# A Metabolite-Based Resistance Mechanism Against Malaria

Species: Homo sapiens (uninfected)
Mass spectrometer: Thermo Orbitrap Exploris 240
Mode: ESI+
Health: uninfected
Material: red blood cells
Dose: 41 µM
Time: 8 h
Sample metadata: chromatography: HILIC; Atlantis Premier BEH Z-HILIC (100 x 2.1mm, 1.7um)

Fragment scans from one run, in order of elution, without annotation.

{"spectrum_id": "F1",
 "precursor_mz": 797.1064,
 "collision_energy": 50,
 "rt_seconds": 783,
 "peak_list": [[400.1397,100],[407.0518,77],[430.9904,83],[454.0994,75],[529.5965,82],[536.3404,90],[568.1896,76],[575.3145,79],[646.8110,78],[676.8290,79],[691.0797,78],[694.7786,96],[794.4291,85],[794.6550,72]]}

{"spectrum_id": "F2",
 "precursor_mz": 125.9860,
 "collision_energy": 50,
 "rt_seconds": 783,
 "peak_list": [[78.0495,25],[84.9595,47],[108.0446,100]]}

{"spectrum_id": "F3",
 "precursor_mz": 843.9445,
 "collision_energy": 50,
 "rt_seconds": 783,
 "peak_list": [[89.0214,20],[110.0709,100],[129.1031,25],[243.0006,23],[750.6280,21]]}

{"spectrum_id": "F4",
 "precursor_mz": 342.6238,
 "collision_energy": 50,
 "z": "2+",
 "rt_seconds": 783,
 "peak_list": [[72.1128,62],[173.0626,64],[185.0977,72],[228.4289,100],[233.4615,73],[247.1021,90]]}

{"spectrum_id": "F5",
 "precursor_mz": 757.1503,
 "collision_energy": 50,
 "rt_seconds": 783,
 "peak_list": [[84.0806,78],[86.0964,68],[110.0714,100],[129.1033,45],[208.7814,30]]}

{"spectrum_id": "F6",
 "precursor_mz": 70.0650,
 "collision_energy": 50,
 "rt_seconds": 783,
 "peak_list": [[70.0651,100]]}

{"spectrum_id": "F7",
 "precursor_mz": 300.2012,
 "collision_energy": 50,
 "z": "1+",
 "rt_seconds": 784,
 "peak_list": [[57.4606,75],[60.0219,100],[122.5634,83],[133.2440,77],[166.1905,77]]}

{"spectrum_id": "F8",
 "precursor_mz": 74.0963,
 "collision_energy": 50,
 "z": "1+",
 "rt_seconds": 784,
 "peak_list": [[46.0651,11],[74.0964,100]]}

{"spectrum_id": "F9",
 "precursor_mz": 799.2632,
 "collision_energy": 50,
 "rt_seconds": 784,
 "peak_list": [[86.0971,34],[110.0714,100],[165.0222,30],[180.2240,28],[320.9389,32],[446.9833,31],[476.3207,32],[547.9587,41]]}

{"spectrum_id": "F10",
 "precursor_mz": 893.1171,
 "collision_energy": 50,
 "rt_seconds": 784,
 "peak_list": [[108.8499,13],[110.0711,100],[120.0808,23],[129.1031,23]]}

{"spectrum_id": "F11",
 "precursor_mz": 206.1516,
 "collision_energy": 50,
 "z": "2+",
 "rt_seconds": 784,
 "peak_list": [[60.3281,25],[70.3739,26],[85.0598,29],[206.1519,100],[228.4400,28]]}

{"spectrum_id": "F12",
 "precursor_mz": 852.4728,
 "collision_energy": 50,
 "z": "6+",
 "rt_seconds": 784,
 "peak_list": [[354.8652,82],[691.6129,87],[774.4449,82],[1343.8866,96],[1397.9243,90],[1421.2676,90],[1430.1106,81],[1691.6260,87],[2137.8381,83],[2277.4727,81],[2600.0686,85],[2726.5664,96],[2933.2659,98],[3009.1970,87],[3082.9150,89],[3390.9944,86],[3392.6782,100],[4981.0659,100]]}

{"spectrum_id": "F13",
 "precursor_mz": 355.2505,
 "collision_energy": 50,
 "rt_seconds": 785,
 "peak_list": [[93.0262,88],[157.1788,100],[188.2303,85],[200.9160,86],[230.9991,90]]}

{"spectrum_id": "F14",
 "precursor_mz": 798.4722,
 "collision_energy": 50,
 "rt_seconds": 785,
 "peak_list": [[84.0805,51],[110.0712,100],[335.7548,26],[358.2468,28],[361.0302,28]]}

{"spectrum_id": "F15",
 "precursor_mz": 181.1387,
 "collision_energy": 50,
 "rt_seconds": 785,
 "peak_list": [[61.0589,39],[74.0785,100],[76.0942,5],[117.1039,3],[121.0873,22],[135.1141,10],[164.1126,7],[181.1389,32]]}

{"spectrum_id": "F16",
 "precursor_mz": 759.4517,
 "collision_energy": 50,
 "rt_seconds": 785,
 "peak_list": [[110.0713,100],[165.1448,62],[169.0630,68],[227.7862,60]]}

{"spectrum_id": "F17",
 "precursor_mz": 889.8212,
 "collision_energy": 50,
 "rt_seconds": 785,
 "peak_list": [[104.3029,23],[110.0713,100],[228.4205,32],[239.7841,24],[528.0848,22]]}

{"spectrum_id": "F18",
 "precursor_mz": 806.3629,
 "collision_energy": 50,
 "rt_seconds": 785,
 "peak_list": [[84.9982,93],[149.3350,94],[189.0786,73],[379.2629,100]]}

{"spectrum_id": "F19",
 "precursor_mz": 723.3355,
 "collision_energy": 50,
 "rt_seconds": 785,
 "peak_list": [[94.1162,95],[258.1913,97],[300.2150,84],[352.2098,100],[576.1248,96]]}

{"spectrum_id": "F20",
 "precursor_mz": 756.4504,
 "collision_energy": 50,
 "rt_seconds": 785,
 "peak_list": [[108.9124,81],[114.5484,82],[145.6956,83],[166.6186,81],[228.4275,100]]}

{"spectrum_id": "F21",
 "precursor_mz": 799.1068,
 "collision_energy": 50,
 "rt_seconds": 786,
 "peak_list": [[84.0807,81],[110.0716,100],[129.1030,30],[215.2723,29],[217.8561,31]]}

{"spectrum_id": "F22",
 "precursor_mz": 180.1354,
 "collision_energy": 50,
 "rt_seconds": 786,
 "peak_list": [[61.0588,60],[73.0752,100],[74.0783,57],[120.0839,27],[166.9659,13],[180.1361,19]]}

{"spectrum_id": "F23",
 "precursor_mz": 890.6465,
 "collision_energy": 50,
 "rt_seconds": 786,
 "peak_list": [[522.2925,43],[767.4521,100]]}

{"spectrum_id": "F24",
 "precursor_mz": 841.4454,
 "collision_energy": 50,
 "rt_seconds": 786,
 "peak_list": [[637.1748,95],[838.7247,100]]}

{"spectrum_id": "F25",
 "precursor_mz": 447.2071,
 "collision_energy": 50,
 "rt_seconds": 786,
 "peak_list": [[67.1305,85],[102.1357,87],[117.2318,90],[179.0146,86],[228.4285,100],[278.9738,76]]}

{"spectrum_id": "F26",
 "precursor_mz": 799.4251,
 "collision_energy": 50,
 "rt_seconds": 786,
 "peak_list": [[84.0808,84],[86.0966,80],[110.0714,100],[120.0808,37],[129.1021,50],[475.2047,37],[626.0309,39]]}

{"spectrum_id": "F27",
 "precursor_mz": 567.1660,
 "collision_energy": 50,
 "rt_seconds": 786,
 "peak_list": [[60.0381,88],[71.8927,82],[80.7748,78],[105.5793,88],[162.4241,100],[162.8284,98]]}

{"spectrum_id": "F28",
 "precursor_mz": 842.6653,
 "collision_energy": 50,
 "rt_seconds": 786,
 "peak_list": [[110.0715,100],[225.3423,34],[227.3776,37],[228.4203,36]]}

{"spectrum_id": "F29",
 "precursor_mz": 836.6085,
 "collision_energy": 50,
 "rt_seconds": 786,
 "peak_list": [[88.3840,65],[90.1943,60],[104.8326,64],[161.5731,64],[228.4205,100],[490.1802,73]]}

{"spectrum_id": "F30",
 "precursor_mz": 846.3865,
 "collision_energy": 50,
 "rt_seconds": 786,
 "peak_list": [[110.0715,100],[152.8058,30],[206.0941,27],[272.2146,30]]}

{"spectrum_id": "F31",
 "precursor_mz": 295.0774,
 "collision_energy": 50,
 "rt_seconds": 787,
 "peak_list": [[59.3253,97],[85.5932,86],[131.7810,89],[151.4285,92],[196.3699,100]]}

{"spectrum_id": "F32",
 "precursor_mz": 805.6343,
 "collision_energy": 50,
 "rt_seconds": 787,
 "peak_list": [[110.0713,100],[220.0665,59],[228.7877,75],[607.7032,77],[649.7413,75]]}

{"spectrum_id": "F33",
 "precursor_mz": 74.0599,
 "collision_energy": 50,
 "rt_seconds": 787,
 "peak_list": [[46.0650,100],[74.0603,7]]}

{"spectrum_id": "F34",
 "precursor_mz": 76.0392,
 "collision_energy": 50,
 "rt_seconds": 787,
 "peak_list": [[45.1157,65],[50.4114,89],[52.0108,73],[76.0394,100]]}

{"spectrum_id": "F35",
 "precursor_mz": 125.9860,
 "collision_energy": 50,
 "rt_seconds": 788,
 "peak_list": [[48.0073,23],[74.1087,24],[84.9594,34],[108.0446,100]]}

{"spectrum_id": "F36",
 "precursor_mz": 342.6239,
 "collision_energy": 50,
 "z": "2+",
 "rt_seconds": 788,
 "peak_list": [[103.6550,55],[114.5025,54],[228.4299,100],[356.5981,62]]}

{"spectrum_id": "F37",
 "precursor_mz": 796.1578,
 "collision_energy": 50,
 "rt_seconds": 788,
 "peak_list": [[117.7543,90],[119.7265,100],[217.2173,97],[272.4079,93],[790.0301,90]]}

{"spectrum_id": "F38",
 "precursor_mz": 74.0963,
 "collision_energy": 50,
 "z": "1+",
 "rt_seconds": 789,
 "peak_list": [[46.0650,11],[74.0963,100]]}

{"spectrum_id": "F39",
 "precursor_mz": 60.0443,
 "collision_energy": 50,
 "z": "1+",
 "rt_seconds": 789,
 "peak_list": [[42.0337,2],[43.0178,38],[60.0443,100]]}

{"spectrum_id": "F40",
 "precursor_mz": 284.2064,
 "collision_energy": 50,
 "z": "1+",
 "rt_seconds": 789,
 "peak_list": [[70.7232,100],[94.5582,93],[114.7971,83]]}

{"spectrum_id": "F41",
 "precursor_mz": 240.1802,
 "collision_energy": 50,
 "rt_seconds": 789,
 "peak_list": [[50.0278,78],[52.9645,83],[60.0292,100],[85.0671,76],[87.9959,77],[88.0647,77],[95.0563,100],[100.9864,91],[103.0489,80],[105.8779,78],[106.9493,83],[108.9160,78],[131.9182,85],[174.8787,93],[178.9495,94],[196.7734,80],[196.8004,83],[233.1788,95]]}

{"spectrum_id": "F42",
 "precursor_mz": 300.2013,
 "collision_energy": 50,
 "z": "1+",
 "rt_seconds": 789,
 "peak_list": [[77.6881,81],[82.7618,89],[89.8914,100],[113.8919,97],[152.3969,84],[165.6089,89]]}

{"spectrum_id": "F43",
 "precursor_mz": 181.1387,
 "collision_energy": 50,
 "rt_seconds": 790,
 "peak_list": [[61.0589,36],[74.0785,100],[76.0944,4],[117.1040,4],[121.0872,23],[135.1145,9],[149.8992,3],[164.1126,10],[181.1389,33]]}

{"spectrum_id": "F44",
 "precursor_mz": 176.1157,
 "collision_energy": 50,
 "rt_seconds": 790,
 "peak_list": [[55.0598,13],[60.0557,49],[61.0525,14],[61.0589,16],[70.0652,82],[71.0422,11],[71.0684,100],[117.0744,31],[131.1009,16]]}

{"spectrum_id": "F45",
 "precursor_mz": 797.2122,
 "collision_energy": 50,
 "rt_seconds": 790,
 "peak_list": [[1033.9430,84],[3600.4714,100]]}

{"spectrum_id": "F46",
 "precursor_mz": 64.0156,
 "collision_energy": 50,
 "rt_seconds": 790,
 "peak_list": [[50.9595,100]]}

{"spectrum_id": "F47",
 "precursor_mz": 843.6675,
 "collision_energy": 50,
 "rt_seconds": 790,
 "peak_list": [[423.1982,100],[567.5076,84]]}

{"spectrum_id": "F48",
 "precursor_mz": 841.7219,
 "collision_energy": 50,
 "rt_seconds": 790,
 "peak_list": [[684.3755,100]]}

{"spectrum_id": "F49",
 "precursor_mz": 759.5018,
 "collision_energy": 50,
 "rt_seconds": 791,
 "peak_list": [[83.0607,37],[84.0809,68],[86.0961,70],[110.0714,100],[200.8817,30],[257.9719,30],[573.6930,35],[622.4292,33],[649.5002,46]]}

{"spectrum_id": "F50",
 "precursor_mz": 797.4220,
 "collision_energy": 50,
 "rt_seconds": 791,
 "peak_list": [[419.3010,100]]}

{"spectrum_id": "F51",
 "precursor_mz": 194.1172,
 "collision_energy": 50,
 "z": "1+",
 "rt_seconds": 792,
 "peak_list": [[58.0651,39],[107.0497,27],[123.9424,7],[135.0440,100],[194.1176,64]]}

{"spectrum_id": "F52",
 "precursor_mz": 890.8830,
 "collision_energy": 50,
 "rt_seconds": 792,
 "peak_list": [[489.1654,58],[654.3592,100],[767.4336,65],[849.5629,60]]}

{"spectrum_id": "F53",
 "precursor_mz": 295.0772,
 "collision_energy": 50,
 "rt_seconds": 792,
 "peak_list": [[90.5178,99],[246.2931,100]]}

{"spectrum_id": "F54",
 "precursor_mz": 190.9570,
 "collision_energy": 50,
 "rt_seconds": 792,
 "peak_list": [[108.9045,100],[140.5182,75]]}

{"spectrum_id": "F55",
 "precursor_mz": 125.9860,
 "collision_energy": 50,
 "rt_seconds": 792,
 "peak_list": [[46.9291,29],[84.9598,56],[108.0445,100]]}

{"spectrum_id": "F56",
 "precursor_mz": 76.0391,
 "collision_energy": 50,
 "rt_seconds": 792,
 "peak_list": [[65.1008,38],[71.4418,39],[71.5735,40],[73.6832,44],[76.0394,100]]}

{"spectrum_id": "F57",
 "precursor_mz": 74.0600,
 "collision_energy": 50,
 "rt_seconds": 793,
 "peak_list": [[46.0651,100],[74.0601,7]]}

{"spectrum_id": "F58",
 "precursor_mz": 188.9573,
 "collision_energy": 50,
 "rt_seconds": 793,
 "peak_list": [[52.0330,47],[56.3047,52],[94.2395,46],[99.6306,44],[106.9046,100],[152.8930,52]]}

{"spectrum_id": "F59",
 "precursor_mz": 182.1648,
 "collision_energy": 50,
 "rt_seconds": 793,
 "peak_list": [[139.1233,100]]}

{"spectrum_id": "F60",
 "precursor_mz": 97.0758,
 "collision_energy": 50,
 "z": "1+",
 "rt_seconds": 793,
 "peak_list": [[46.0830,13],[97.0761,100]]}

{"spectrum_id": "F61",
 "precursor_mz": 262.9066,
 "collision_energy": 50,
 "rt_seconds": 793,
 "peak_list": [[64.0185,47],[70.6551,52],[145.0230,49],[164.9300,100]]}

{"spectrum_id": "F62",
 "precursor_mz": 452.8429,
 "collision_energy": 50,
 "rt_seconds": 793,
 "peak_list": [[53.1247,87],[54.5237,89],[89.0596,96],[208.9879,100],[211.8689,90],[235.5560,88]]}

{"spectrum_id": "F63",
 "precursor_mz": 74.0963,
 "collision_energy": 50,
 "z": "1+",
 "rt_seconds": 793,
 "peak_list": [[46.0651,11],[74.0964,100]]}

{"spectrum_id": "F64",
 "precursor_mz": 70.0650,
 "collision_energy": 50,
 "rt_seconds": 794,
 "peak_list": [[63.6136,14],[70.0650,100]]}

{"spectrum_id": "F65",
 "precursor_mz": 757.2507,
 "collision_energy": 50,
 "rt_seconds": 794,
 "peak_list": [[425.0273,84],[458.9367,92],[461.7891,74],[463.1850,100],[479.7547,100],[518.7752,98],[574.4231,91],[591.5875,87],[634.1614,99],[635.3981,77],[669.1062,96],[729.2235,78]]}

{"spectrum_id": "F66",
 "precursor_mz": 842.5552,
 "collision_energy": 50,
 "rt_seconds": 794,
 "peak_list": [[110.0712,100],[120.0808,24],[215.9934,19],[323.1335,18]]}

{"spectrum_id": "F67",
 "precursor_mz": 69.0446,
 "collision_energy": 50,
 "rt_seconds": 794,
 "peak_list": [[40.2227,13],[44.0559,12],[45.4813,11],[51.0068,13],[57.5683,11],[69.0447,100]]}

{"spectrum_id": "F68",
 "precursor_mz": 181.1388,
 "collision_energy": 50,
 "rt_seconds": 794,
 "peak_list": [[61.0591,38],[74.0784,100],[80.1031,21],[101.8993,16],[121.0876,27],[132.9644,17],[135.1147,20],[169.8914,18],[178.0790,21],[181.1371,20]]}

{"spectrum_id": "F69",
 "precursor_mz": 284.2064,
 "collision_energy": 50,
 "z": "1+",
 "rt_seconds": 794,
 "peak_list": [[50.9515,100],[81.9789,82],[97.0179,82],[97.9986,76],[99.1318,78],[120.8650,81],[125.9528,72],[133.0180,78],[141.1348,80],[146.8087,80],[146.8564,82],[157.0863,74],[167.1266,73],[175.9214,89],[195.9933,79],[203.9882,76],[206.1605,80],[268.0198,72]]}

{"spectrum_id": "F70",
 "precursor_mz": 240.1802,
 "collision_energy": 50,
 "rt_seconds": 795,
 "peak_list": [[63.5941,100],[88.7972,83],[109.9006,96],[190.9110,93]]}

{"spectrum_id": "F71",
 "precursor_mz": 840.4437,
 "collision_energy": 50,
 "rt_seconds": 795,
 "peak_list": [[110.0710,100],[120.0807,37],[129.1022,38],[514.2064,14]]}

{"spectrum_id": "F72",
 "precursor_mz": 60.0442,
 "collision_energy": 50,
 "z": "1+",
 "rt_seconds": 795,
 "peak_list": [[42.0338,2],[43.0178,37],[60.0443,100]]}

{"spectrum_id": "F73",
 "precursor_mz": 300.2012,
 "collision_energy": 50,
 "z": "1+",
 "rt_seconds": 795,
 "peak_list": [[148.8312,97],[158.0118,98],[277.8700,100]]}

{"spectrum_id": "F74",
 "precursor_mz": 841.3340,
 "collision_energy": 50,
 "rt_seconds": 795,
 "peak_list": [[654.3555,100]]}
